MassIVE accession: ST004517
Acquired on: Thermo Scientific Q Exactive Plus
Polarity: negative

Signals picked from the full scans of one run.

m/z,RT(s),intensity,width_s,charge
269.213,783,1.6e5,13,-
415.272,783,1.5e5,3,-
551.129,783,9.3e4,5,-
544.269,783,9.1e4,3,-
763.176,784,1.9e5,3,1
592.156,785,6.3e5,3,1
400.272,785,5.6e5,3,1
632.320,785,4.2e5,3,1
603.344,785,4.2e5,3,1
555.302,785,4.2e5,4,1
635.128,785,2.5e5,6,1
910.673,785,2.4e5,3,1
383.243,785,2.1e5,3,-
229.145,785,2.1e5,3,-
467.339,785,1.6e5,3,-
559.314,785,1.3e5,3,-
581.323,785,1.2e5,2,-
431.318,785,9.2e4,6,-
781.587,785,3.3e5,3,1
313.080,785,2.0e5,3,-
595.388,785,2.0e5,4,1
981.549,785,9.8e4,3,1
779.572,786,8.0e5,3,1
681.170,786,7.0e5,3,1
720.182,786,3.2e5,3,-
801.555,786,2.8e5,3,1
496.270,786,2.1e5,3,1
452.267,786,2.0e5,3,1
535.202,786,1.8e5,3,1
519.132,786,1.6e5,3,-
685.217,786,1.5e5,3,1
525.247,786,1.2e5,3,1
668.188,786,1.1e5,3,-
803.568,786,1.1e5,3,-
425.248,786,1.0e5,3,-
309.209,787,6.0e5,6,1
699.383,787,5.4e5,5,1
431.303,787,4.2e5,2,1
444.335,787,2.4e5,2,-
801.196,787,1.3e5,3,-
787.423,787,1.1e5,5,1
827.190,787,9.2e4,3,-
572.133,788,7.7e5,3,1
550.113,788,4.4e5,3,-
530.336,788,2.3e5,3,1
577.137,788,2.0e5,2,-
190.929,788,7.5e5,32,-
146.939,788,3.9e5,32,-
384.277,788,3.2e5,4,1
480.343,788,1.9e5,10,-
699.140,788,1.3e5,5,-
258.917,788,1.2e5,31,-
577.377,789,3.1e5,4,1
483.271,789,2.9e5,3,1
229.182,789,1.8e5,3,-
443.351,789,1.1e5,3,-
452.280,790,1.1e6,4,1
535.312,790,6.5e5,5,1
656.169,790,4.5e5,4,1
575.122,790,3.1e5,3,-
634.148,790,2.3e5,4,1
327.255,790,1.3e5,6,-
433.334,790,1.2e5,5,1
630.211,791,7.7e5,3,1
559.314,791,5.4e5,3,-
583.315,791,4.5e5,3,1
323.224,791,3.1e5,3,-
636.163,791,2.3e5,3,1
636.143,792,9.3e5,2,1
277.146,792,1.8e5,3,-
763.175,792,1.2e5,4,1
333.137,792,1.2e5,5,-
665.123,792,1.1e5,2,-
400.308,792,1.0e5,3,-
540.333,792,7.8e5,3,-
520.367,792,3.6e5,4,1
595.292,792,2.8e5,4,1
809.220,792,1.8e5,4,-
447.314,792,1.7e5,4,1
241.182,792,1.4e5,2,-
498.345,792,1.2e5,4,1
464.162,793,4.8e5,3,1
347.224,793,3.4e5,3,-
425.151,793,2.0e5,3,-
361.134,793,1.6e5,3,-
407.140,793,1.2e5,3,-
192.930,793,1.2e5,32,-
681.171,794,8.9e5,4,1
720.182,794,4.2e5,4,1
517.317,794,3.7e5,3,1
534.346,794,3.1e5,3,1
311.224,794,2.9e5,3,-
698.161,794,2.2e5,4,1
556.328,794,1.0e5,3,-
419.282,794,1.5e5,2,-
101.981,795,9.4e5,4,-
738.395,795,5.1e5,3,1
541.322,795,5.0e5,5,1
519.371,795,4.3e5,2,-
678.138,795,4.1e5,2,-
767.394,795,2.9e5,3,1
317.214,795,2.7e5,10,1
363.217,795,2.6e5,4,-
527.307,795,2.6e5,4,1
341.246,795,2.1e5,2,-
168.987,795,2.1e5,7,-
580.331,795,1.3e5,2,-
577.377,795,1.3e5,5,-
716.374,795,1.3e5,3,-
80.012,795,1.2e5,11,-
729.135,795,1.1e5,2,-
124.002,796,1.0e6,4,-
297.154,796,8.5e5,8,1
314.235,796,2.1e5,3,-
341.271,796,1.8e5,4,-
185.950,796,1.7e5,31,-
550.113,796,1.4e5,5,-
479.303,796,1.1e5,3,-
173.927,796,9.8e4,33,-
745.183,797,4.9e5,5,1
784.217,797,2.6e5,5,1
342.230,797,2.6e5,5,1
465.324,797,1.4e5,3,-
762.196,797,1.3e5,5,-
725.399,797,1.5e5,4,1
538.181,797,1.2e5,3,-
616.197,797,9.2e4,2,-
520.268,798,4.0e5,3,1
561.330,798,1.6e5,3,1
559.279,798,1.5e5,3,1
497.297,798,1.2e5,5,1
329.190,798,1.2e5,3,-
385.272,798,1.0e5,2,-
725.161,798,1.1e6,3,1
764.194,798,5.0e5,3,1
319.229,798,3.0e5,6,1
742.151,798,2.3e5,3,-
759.536,798,1.2e5,8,1
350.163,798,1.0e5,3,-
479.340,799,7.7e5,4,-
339.217,799,5.1e5,2,1
572.133,799,2.8e5,5,1
580.330,799,1.2e5,3,-
766.585,799,1.2e5,2,-
407.205,799,1.2e5,2,-
371.154,799,9.2e4,2,-
446.293,800,7.1e5,2,1
614.125,800,5.8e5,5,1
608.321,800,4.9e5,4,1
809.219,800,2.9e5,5,1
848.256,800,1.7e5,5,1
315.255,800,1.3e5,3,-
587.106,800,1.2e5,5,-
480.310,800,1.0e5,3,1
676.308,800,9.4e4,3,-
1035.707,800,9.0e4,2,-
579.344,800,5.2e5,4,1
358.261,800,3.0e5,3,-
465.324,800,2.8e5,3,1
291.198,800,1.2e5,4,1
447.163,800,1.1e5,2,-
647.331,800,1.1e5,3,-
365.167,800,1.1e5,6,-
557.323,800,1.1e5,4,-
665.122,800,9.2e4,5,-
363.217,801,6.0e5,3,1
789.196,801,4.3e5,2,1
828.208,801,2.5e5,2,-
571.291,801,2.1e5,5,1
267.198,801,2.1e5,2,-
790.586,801,1.6e5,2,1
431.204,801,1.1e5,3,-
806.187,801,1.1e5,2,-
395.154,801,1.0e5,3,-
496.270,801,3.9e5,4,1
313.240,801,3.0e5,3,1
845.246,801,1.9e5,2,1
341.235,801,1.2e5,3,-
402.228,801,1.0e5,3,-
520.366,802,1.6e5,3,1
873.260,802,1.5e5,6,-
311.224,803,5.0e5,4,1
378.234,803,4.2e5,5,1
84.008,803,2.6e5,32,1
678.138,803,6.9e5,4,1
508.358,803,4.9e5,30,-
566.349,803,2.7e5,3,1
581.016,803,1.7e5,2,-
853.236,803,1.7e5,3,1
529.304,803,1.7e5,3,-
491.340,803,1.3e5,4,1
651.119,803,1.3e5,4,1
571.142,803,1.2e5,2,-
729.135,803,1.2e5,5,1
411.361,804,3.4e5,3,1
337.240,804,1.2e5,5,1
583.330,804,1.0e5,3,-
583.013,804,1.0e5,2,-
600.201,804,3.1e5,3,1
221.156,804,2.7e5,2,-
497.287,804,2.2e5,3,1
536.298,804,9.3e4,4,-
725.399,805,5.1e5,3,1
439.248,805,1.6e5,5,1
285.208,805,1.1e5,4,-
370.298,805,1.5e5,3,-
180.974,805,1.5e5,27,-
152.979,805,1.2e5,24,-
267.144,805,1.0e5,3,-
635.154,806,5.6e5,3,-
561.330,806,5.4e5,3,1
345.245,806,2.7e5,3,1
674.165,806,2.7e5,3,-
600.341,806,1.1e5,3,1
621.127,807,5.2e5,2,-
191.008,807,4.5e5,9,1
1197.280,807,3.7e5,2,-
485.118,807,1.8e5,4,1
287.973,807,1.2e5,13,-
259.193,807,1.0e5,3,-
617.372,807,9.3e4,3,-
715.132,807,9.1e4,4,-
389.199,807,9.0e4,2,-
478.296,807,4.8e5,4,1
742.151,807,3.8e5,6,1
745.184,807,1.8e5,4,-
248.962,807,1.7e5,13,-
793.172,807,1.1e5,4,-
407.294,807,9.3e4,3,-
784.217,807,9.2e4,4,-
271.229,808,6.1e5,3,1
303.219,808,3.3e5,3,-
828.209,809,6.7e5,5,1
247.172,809,5.9e5,3,1
499.312,809,5.7e5,5,1
243.198,809,5.6e5,3,-
699.167,809,5.1e5,3,-
806.187,809,3.2e5,4,1
738.179,809,3.0e5,3,-
481.319,809,2.4e5,3,-
469.259,809,2.0e5,5,1
716.158,809,1.2e5,3,-
405.267,809,1.0e5,3,-
293.214,810,7.2e5,3,1
347.245,810,5.3e5,3,-
436.285,810,1.7e5,3,-
479.324,810,1.7e5,5,-
809.220,810,1.4e5,7,-
462.183,810,9.9e4,3,1
639.399,811,5.7e5,3,1
763.202,811,4.5e5,3,-
391.272,811,4.2e5,3,1
802.215,811,3.6e5,4,1
529.304,811,2.8e5,3,1
435.298,811,2.6e5,3,-
570.153,811,2.4e5,4,-
605.360,811,1.8e5,4,1
678.410,811,1.8e5,3,1
634.336,811,1.6e5,4,1
509.362,811,1.6e5,30,-
585.330,811,1.0e5,3,-
853.236,812,8.1e5,4,1
892.249,812,3.9e5,4,1
870.227,812,2.3e5,4,1
683.389,812,1.1e5,3,-
873.260,812,1.0e5,7,-
537.330,813,6.4e5,4,1
597.135,813,4.9e5,4,1
600.342,813,3.5e5,5,1
373.047,813,2.6e5,3,-
576.342,813,1.8e5,4,-
636.146,813,1.2e5,3,-
327.201,813,1.0e5,4,-
866.254,813,2.9e5,3,-
827.217,813,2.6e5,5,-
307.124,813,2.6e5,3,-
956.247,813,2.1e5,4,1
276.198,813,1.7e5,2,-
844.232,813,1.6e5,2,-
934.243,813,1.2e5,3,1
917.252,814,4.8e5,4,1
343.287,814,4.8e5,3,-
460.309,814,4.2e5,3,1
625.346,814,1.9e5,3,-
507.371,814,1.8e5,11,1
806.634,814,1.2e5,3,-
419.052,814,1.1e5,3,-
937.276,814,1.0e5,6,1
616.391,814,1.0e5,7,-
443.315,814,9.9e4,4,-
333.222,815,9.0e5,3,1
343.250,815,8.5e5,3,1
481.301,815,6.6e5,6,1
382.261,815,5.8e5,3,-
331.206,815,5.5e5,6,1
700.159,815,4.9e5,3,1
397.170,815,4.3e5,3,1
541.323,815,4.0e5,4,1
433.220,815,4.0e5,5,1
981.250,815,3.5e5,3,1
404.244,815,3.1e5,4,1
444.314,815,2.6e5,3,1
678.138,815,2.5e5,3,-
930.271,815,2.5e5,2,-
321.245,815,2.3e5,4,1
472.231,815,1.9e5,4,1
496.312,815,1.5e5,4,1
438.173,815,1.4e5,3,-
355.204,815,1.2e5,3,-
185.119,815,1.2e5,3,-
1020.263,815,1.2e5,3,-
834.570,815,1.1e5,3,-
817.580,815,1.1e5,8,1
97.439,815,1.0e5,3,-
998.240,815,9.7e4,4,-
84.009,816,9.8e5,6,-
413.267,816,3.1e5,3,1
372.277,816,3.0e5,4,-
396.238,816,2.4e5,3,-
410.329,816,1.8e5,2,-
645.029,816,1.7e5,2,-
435.249,816,1.3e5,3,-
764.194,817,6.4e5,3,1
538.181,817,5.5e5,3,1
284.224,817,5.3e5,3,1
405.278,817,4.7e5,2,1
742.151,817,3.1e5,3,1
523.366,817,2.7e5,6,1
356.238,817,1.9e5,2,-
435.153,817,1.6e5,3,-
1045.266,817,1.4e5,3,-
994.268,817,1.1e5,2,-
715.132,817,1.1e5,2,-
353.233,817,2.6e5,2,-
419.303,817,1.9e5,3,-
298.204,817,1.5e5,4,-
789.196,818,8.8e5,4,1
466.296,818,4.7e5,4,1
828.209,818,4.6e5,4,1
505.304,818,3.9e5,4,1
351.256,818,2.5e5,3,-
806.187,818,2.5e5,3,1
234.151,818,2.0e5,2,-
465.288,818,1.2e5,2,-
499.312,820,5.1e5,6,1
892.250,820,3.4e5,4,1
313.240,820,2.4e5,3,1
853.236,820,5.9e5,5,1
870.228,820,1.9e5,3,1
537.331,821,2.5e5,6,1
271.229,821,1.7e5,3,1
269.214,821,1.0e5,3,1
917.253,821,3.4e5,4,1
956.248,821,2.1e5,4,1
934.244,821,1.4e5,4,1
469.229,822,1.4e5,5,1
593.374,822,9.9e4,3,1
981.251,822,2.5e5,5,1
1020.263,822,1.4e5,4,1
998.242,822,1.1e5,3,1
495.281,823,2.3e5,6,1
645.329,824,1.9e5,6,1
257.214,824,1.4e5,4,1
165.042,824,1.9e5,3,-
326.984,825,1.0e5,18,1
401.144,825,5.6e5,4,1
180.974,825,2.0e5,18,-
248.962,825,1.9e5,18,-
1045.266,825,1.9e5,4,1
152.979,825,1.9e5,19,-
287.973,825,1.7e5,18,1
405.138,825,1.5e5,4,1
219.985,825,1.4e5,20,-
185.951,825,1.3e5,19,-
212.938,825,1.2e5,10,-
1109.260,825,1.1e5,3,1
891.258,825,9.7e4,2,-
84.991,826,6.5e5,20,-
151.997,826,2.5e5,20,-
324.220,826,2.3e5,3,1
173.979,826,1.5e5,22,-
486.161,826,1.4e5,6,1
955.256,826,9.6e4,3,-
258.996,826,9.5e4,22,-
347.261,826,9.3e4,6,-
84.009,827,8.5e5,8,-
283.172,827,1.3e5,2,-
124.002,828,7.9e5,20,-
115.921,828,7.4e5,20,-
432.281,828,4.3e5,2,1
322.204,828,3.8e5,6,1
505.305,828,3.4e5,3,1
479.304,828,3.5e5,3,1
295.229,830,7.6e5,5,1
311.203,830,7.4e5,3,1
257.214,830,6.2e5,3,1
524.308,830,3.2e5,5,1
317.235,830,2.2e5,3,1
331.233,830,1.8e5,4,1
474.325,830,1.2e5,3,1
